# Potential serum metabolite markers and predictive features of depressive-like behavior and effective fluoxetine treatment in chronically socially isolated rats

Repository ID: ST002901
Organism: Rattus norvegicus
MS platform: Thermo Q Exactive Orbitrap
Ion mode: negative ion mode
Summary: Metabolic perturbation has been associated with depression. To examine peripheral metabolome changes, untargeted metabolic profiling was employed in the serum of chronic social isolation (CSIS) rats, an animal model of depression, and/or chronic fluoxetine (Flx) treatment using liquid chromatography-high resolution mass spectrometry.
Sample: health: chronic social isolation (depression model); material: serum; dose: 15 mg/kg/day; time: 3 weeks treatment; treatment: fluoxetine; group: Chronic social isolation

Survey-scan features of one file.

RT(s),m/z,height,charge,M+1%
356,466.205,9.1e3,-,-
356,189.089,8.1e3,-,-
359,145.078,3.1e5,-,-
359,185.057,2.7e4,-,-
359,269.947,2.3e4,-,-
359,204.071,1.8e4,-,-
359,218.036,1.1e4,-,-
363,188.036,3.9e5,-,-
363,805.417,2.0e5,1,36
363,730.360,1.1e5,-,-
363,191.021,1.1e5,1,9
363,204.052,7.4e4,-,-
363,315.084,5.0e4,-,-
363,137.037,4.5e4,-,-
363,544.214,4.3e4,-,-
363,261.073,3.2e4,-,-
363,190.073,2.4e4,-,-
363,773.534,1.2e4,-,-
366,510.230,4.1e5,1,23
366,144.047,3.9e5,-,-
366,468.172,3.4e5,1,21
366,398.167,1.3e5,1,16
366,481.183,1.2e5,1,24
366,280.079,1.1e5,-,-
366,142.052,6.5e4,-,-
366,393.115,4.8e4,-,-
366,173.094,4.0e4,-,-
366,406.153,3.7e4,-,-
366,146.029,3.6e4,-,-
366,199.073,3.4e4,-,-
366,138.032,3.2e4,-,-
366,302.061,3.1e4,-,-
366,392.066,3.0e4,-,-
366,412.183,2.6e4,-,-
366,456.041,2.6e4,-,-
366,253.060,2.6e4,-,-
366,134.099,2.4e4,-,-
366,593.274,2.4e4,-,-
366,187.055,2.4e4,-,-
366,594.203,2.2e4,-,-
366,218.081,2.0e4,-,-
366,475.189,1.8e4,-,-
366,92.975,1.3e4,-,-
366,170.120,1.2e4,-,-
366,479.188,9.2e3,-,-
369,103.041,4.3e5,-,-
369,248.150,4.2e5,1,10
369,299.157,3.1e5,1,7
369,328.117,2.8e5,1,12
369,280.086,2.1e5,1,7
369,152.109,1.3e5,-,-
369,115.078,1.1e5,-,-
369,592.305,1.1e5,1,24
369,447.134,8.3e4,-,-
369,390.158,7.7e4,1,21
369,255.992,7.0e4,-,-
369,301.056,6.8e4,-,-
369,607.269,5.4e4,-,-
369,362.153,5.4e4,-,-
369,140.109,4.8e4,-,-
369,309.044,4.6e4,-,-
369,416.123,4.4e4,-,-
369,454.044,4.2e4,-,-
369,130.088,4.0e4,-,-
369,110.099,3.5e4,-,-
369,360.128,3.3e4,-,-
369,179.116,3.1e4,-,-
369,136.042,2.6e4,-,-
369,194.119,2.6e4,-,-
369,382.172,2.6e4,-,-
369,346.168,2.5e4,-,-
369,472.203,2.5e4,-,-
369,236.060,2.5e4,-,-
369,254.164,2.4e4,-,-
369,426.162,2.3e4,-,-
369,350.128,2.2e4,-,-
369,276.055,1.8e4,-,-
369,230.140,1.8e4,-,-
369,389.161,1.7e4,-,-
369,73.037,1.7e4,-,-
369,294.156,1.5e4,-,-
369,298.154,1.5e4,-,-
369,433.068,1.5e4,-,-
369,231.032,1.4e4,-,-
369,405.156,1.4e4,-,-
369,89.042,1.2e4,-,-
369,420.148,1.2e4,-,-
369,833.519,1.0e4,-,-
372,246.992,3.7e5,1,7
372,71.014,1.1e5,-,-
372,266.034,2.5e4,-,-
372,260.125,2.3e4,-,-
372,393.037,2.3e4,-,-
372,367.051,2.1e4,-,-
372,359.135,1.6e4,-,-
372,165.057,1.1e4,-,-
372,404.154,1.0e4,-,-
376,286.003,5.3e5,-,-
376,242.013,3.5e5,-,-
376,337.039,1.6e5,-,-
376,268.050,1.2e5,-,-
376,221.067,1.1e5,-,-
376,288.109,8.0e4,-,-
376,294.065,5.6e4,-,-
376,377.118,5.5e4,-,-
376,535.160,5.4e4,-,-
376,250.064,3.3e4,-,-
376,723.497,3.2e4,-,-
376,350.099,1.9e4,-,-
376,695.467,1.5e4,-,-
379,153.020,1.3e5,-,-
379,109.031,1.1e5,-,-
379,247.003,9.0e4,-,-
379,157.026,3.7e4,-,-
379,173.083,2.6e4,-,-
379,371.095,2.6e4,-,-
379,115.022,2.5e4,-,-
382,278.070,2.1e5,1,11
382,205.008,3.6e4,-,-
382,348.112,3.3e4,-,-
382,490.154,1.7e4,-,-
382,286.622,1.7e4,-,-
382,189.998,1.3e4,-,-
382,297.062,1.0e4,-,-
385,86.000,2.4e5,-,-
385,346.108,1.5e5,-,-
385,482.134,1.3e5,-,-
385,93.010,4.2e4,-,-
385,738.509,3.3e4,-,-
385,229.083,2.4e4,-,-
385,228.981,2.0e4,-,-
385,127.016,1.7e4,-,-
385,320.081,1.6e4,-,-
385,248.922,1.5e4,-,-
385,285.083,1.5e4,-,-
389,395.080,2.0e5,-,-
389,313.093,8.0e4,-,-
389,363.112,3.5e4,-,-
389,671.466,2.2e4,-,-
392,129.057,4.7e5,-,-
392,480.115,2.8e5,-,-
392,212.042,1.9e5,-,-
392,247.063,1.6e5,-,-
392,185.023,1.6e5,-,-
392,243.968,1.1e5,-,-
392,178.881,1.1e5,-,-
392,807.432,1.1e5,-,-
392,74.025,6.9e4,-,-
392,197.809,6.4e4,-,-
392,263.058,3.6e4,-,-
392,259.963,3.2e4,-,-
395,246.008,3.2e5,-,-
395,433.114,3.2e5,1,22
395,453.096,2.2e5,-,-
395,710.267,1.6e5,-,-
395,279.614,1.6e5,2,32
395,203.068,1.3e5,-,-
395,230.997,1.2e5,-,-
395,428.959,1.2e5,-,-
395,349.002,9.7e4,-,-
395,240.979,9.7e4,-,-
395,295.013,9.0e4,-,-
395,247.028,8.9e4,-,-
395,313.114,8.5e4,-,-
395,455.092,7.9e4,-,-
395,380.175,6.5e4,-,-
395,265.148,6.4e4,-,-
395,133.052,5.2e4,-,-
395,206.997,4.9e4,-,-
395,136.993,2.9e4,-,-
395,309.174,2.6e4,-,-
395,163.909,2.6e4,-,-
395,329.969,2.5e4,-,-
395,277.054,2.5e4,-,-
395,126.906,2.3e4,-,-
395,100.005,2.1e4,-,-
395,195.034,2.0e4,-,-
395,122.001,2.0e4,-,-
395,308.081,2.0e4,-,-
395,114.029,1.7e4,-,-
395,133.993,1.6e4,-,-
395,62.985,1.6e4,-,-
395,109.042,1.1e4,-,-
399,119.036,5.6e5,-,-
399,207.995,5.3e5,-,-
399,289.039,4.7e5,-,-
399,173.998,4.1e5,-,-
399,356.099,3.1e5,-,-
399,163.062,3.1e5,-,-
399,251.077,2.9e5,-,-
399,147.031,2.8e5,-,-
399,164.059,2.7e5,-,-
399,214.974,2.3e5,-,-
399,269.088,2.2e5,-,-
399,116.930,1.9e5,-,-
399,345.040,1.7e5,-,-
399,456.208,1.3e5,-,-
399,228.010,1.3e5,-,-
399,71.014,1.2e5,-,-
399,268.038,1.0e5,-,-
399,280.622,9.1e4,2,58
399,89.034,8.4e4,-,-
399,278.607,8.2e4,2,48
399,168.017,7.8e4,-,-
399,263.023,6.9e4,-,-
399,162.895,6.9e4,-,-
399,160.898,6.7e4,-,-
399,310.096,6.4e4,-,-
399,110.977,5.8e4,-,-
399,325.184,5.1e4,-,-
399,264.055,4.4e4,-,-
399,160.026,3.9e4,-,-
399,135.031,3.8e4,-,-
399,159.031,3.7e4,-,-
399,63.993,3.5e4,-,-
399,189.041,3.5e4,-,-
399,201.023,3.2e4,-,-
399,248.080,3.1e4,-,-
399,260.082,2.5e4,-,-
399,203.057,2.3e4,-,-
399,88.005,2.0e4,-,-
399,117.930,2.0e4,-,-
399,164.892,1.9e4,-,-
399,79.957,1.9e4,-,-
399,118.024,1.8e4,-,-
399,180.047,1.7e4,-,-
399,321.119,1.7e4,-,-
399,207.005,1.7e4,-,-
399,279.000,1.4e4,-,-
399,80.975,1.3e4,-,-
399,173.007,1.2e4,-,-
402,222.081,2.7e5,-,-
402,215.033,2.5e5,-,-
402,376.643,2.0e5,2,37
402,164.040,1.5e5,-,-
402,261.079,1.1e5,-,-
402,300.039,9.4e4,-,-
402,217.030,8.0e4,-,-
402,277.074,7.9e4,-,-
402,162.840,6.7e4,-,-
402,160.843,6.6e4,-,-
402,373.034,6.3e4,-,-
402,336.112,5.1e4,-,-
402,283.103,4.9e4,-,-
402,291.108,4.7e4,-,-
402,131.084,4.7e4,-,-
402,347.079,4.1e4,-,-
402,361.150,4.0e4,-,-
402,311.169,3.7e4,-,-
402,197.008,3.7e4,-,-
402,157.013,3.7e4,-,-
402,754.294,3.5e4,-,-
402,69.035,3.2e4,-,-
402,102.958,2.7e4,-,-
402,154.997,2.5e4,-,-
402,87.012,2.5e4,-,-
402,164.837,1.8e4,-,-
402,144.961,1.8e4,-,-
402,174.002,1.4e4,-,-
402,129.977,1.3e4,-,-
402,191.011,1.2e4,-,-
405,184.001,1.8e5,-,-
405,229.049,1.4e5,-,-
405,173.094,1.1e5,-,-
405,168.034,7.2e4,-,-
405,231.046,4.0e4,-,-
405,146.967,3.9e4,-,-
405,119.948,3.1e4,-,-
405,140.011,3.0e4,-,-
405,89.042,2.6e4,-,-
405,189.859,1.9e4,-,-
405,232.932,1.8e4,-,-
409,103.041,5.3e5,-,-
409,140.987,2.3e5,-,-
409,89.002,8.9e4,-,-
409,322.093,8.0e4,-,-
409,279.095,6.2e4,-,-
409,291.089,5.0e4,-,-
409,256.068,5.0e4,-,-
409,191.057,1.7e4,-,-
412,129.057,5.6e5,-,-
412,187.043,3.2e5,1,8
412,778.576,2.8e5,1,39
412,203.038,2.1e5,-,-
412,266.070,2.1e5,1,18
412,746.513,1.9e5,-,-
412,178.881,1.7e5,-,-
412,445.078,1.5e5,-,-
412,776.560,1.4e5,1,52
412,182.998,1.3e5,-,-
412,326.088,1.3e5,-,-
412,775.548,1.2e5,-,-
412,193.072,1.2e5,-,-
412,89.047,1.1e5,-,-
412,240.979,1.0e5,-,-
412,239.078,7.2e4,-,-
412,138.032,6.6e4,-,-
412,197.067,6.5e4,-,-
412,180.880,6.1e4,-,-
412,806.607,4.9e4,1,61
412,175.062,3.9e4,-,-
412,166.052,2.6e4,-,-
412,362.089,2.4e4,-,-
412,454.157,2.3e4,-,-
412,280.086,2.0e4,-,-
412,164.048,1.7e4,-,-
412,194.083,1.6e4,-,-
412,161.027,1.6e4,-,-
412,118.006,1.6e4,-,-
412,135.020,1.5e4,-,-
412,121.006,1.4e4,-,-
412,155.953,1.2e4,-,-
412,217.977,1.2e4,-,-
412,156.068,1.0e4,-,-
415,181.038,5.7e5,-,-
415,750.545,5.4e5,1,47
415,722.514,2.9e5,1,50
415,341.120,2.1e5,-,-
415,158.083,1.7e5,1,5
415,293.176,9.4e4,1,21
415,314.102,4.2e4,-,-
415,194.961,4.0e4,-,-
415,142.983,3.7e4,-,-
415,89.036,3.1e4,-,-
415,394.154,2.6e4,-,-
415,238.076,2.3e4,-,-
415,392.138,1.5e4,-,-
415,138.094,1.3e4,-,-
419,766.540,4.5e5,1,47
419,173.998,2.2e5,-,-
419,883.534,1.8e5,1,55
419,179.003,1.6e5,-,-
419,214.974,1.5e5,-,-
419,764.524,1.1e5,1,49
419,428.959,7.7e4,-,-
419,657.255,7.1e4,-,-
419,762.509,6.9e4,-,-
419,98.398,5.6e4,-,-
419,234.135,5.5e4,-,-
419,284.138,3.1e4,-,-
419,138.861,1.3e4,-,-
419,145.088,1.1e4,-,-
422,738.508,1.7e5,1,56
422,871.535,1.0e5,1,45
422,780.589,7.3e4,1,40
422,268.038,6.5e4,-,-
422,254.072,5.9e4,-,-
422,881.519,4.2e4,-,-
422,165.020,3.6e4,-,-
422,726.543,3.3e4,-,-
422,165.031,1.1e4,-,-
426,742.540,3.9e5,1,46
426,740.523,1.3e5,1,50
426,752.557,1.1e5,1,49
426,268.997,7.7e4,-,-
426,265.093,5.7e4,-,-
426,724.527,5.4e4,-,-
426,509.289,4.7e4,-,-
426,311.077,1.4e4,-,-
426,157.052,1.1e4,-,-
429,861.550,4.6e5,1,48
429,263.023,3.5e5,-,-
429,714.509,2.8e5,1,47
429,246.110,2.2e5,-,-
429,716.523,1.0e5,1,39
429,199.997,9.8e4,-,-
429,276.055,7.2e4,-,-
429,124.009,3.9e4,-,-
429,728.560,3.4e4,-,-
429,214.985,3.1e4,-,-
429,756.591,2.8e4,-,-
429,487.135,2.6e4,-,-
429,171.948,2.0e4,-,-
429,129.032,9.0e3,-,-
432,847.535,4.0e4,-,-
432,325.093,3.4e4,-,-
432,283.078,3.1e4,-,-
432,89.042,2.1e4,-,-
432,175.073,1.8e4,-,-
432,231.032,1.7e4,-,-
432,165.057,1.6e4,-,-
432,212.042,1.6e4,-,-
432,202.073,1.3e4,-,-
432,118.024,8.4e3,-,-
436,195.052,1.2e5,-,-
436,233.013,9.1e4,-,-
436,290.034,6.3e4,-,-
436,169.019,6.0e4,-,-
436,807.504,5.6e4,-,-
436,243.055,2.9e4,-,-
436,809.518,2.7e4,-,-
436,150.050,2.6e4,-,-
436,386.121,2.2e4,-,-
436,364.107,1.8e4,-,-
439,249.007,2.6e5,-,-
439,94.982,2.4e5,-,-
439,116.908,2.1e5,-,-
439,220.984,1.9e5,-,-
439,338.088,1.7e5,-,-
439,316.110,1.0e5,-,-
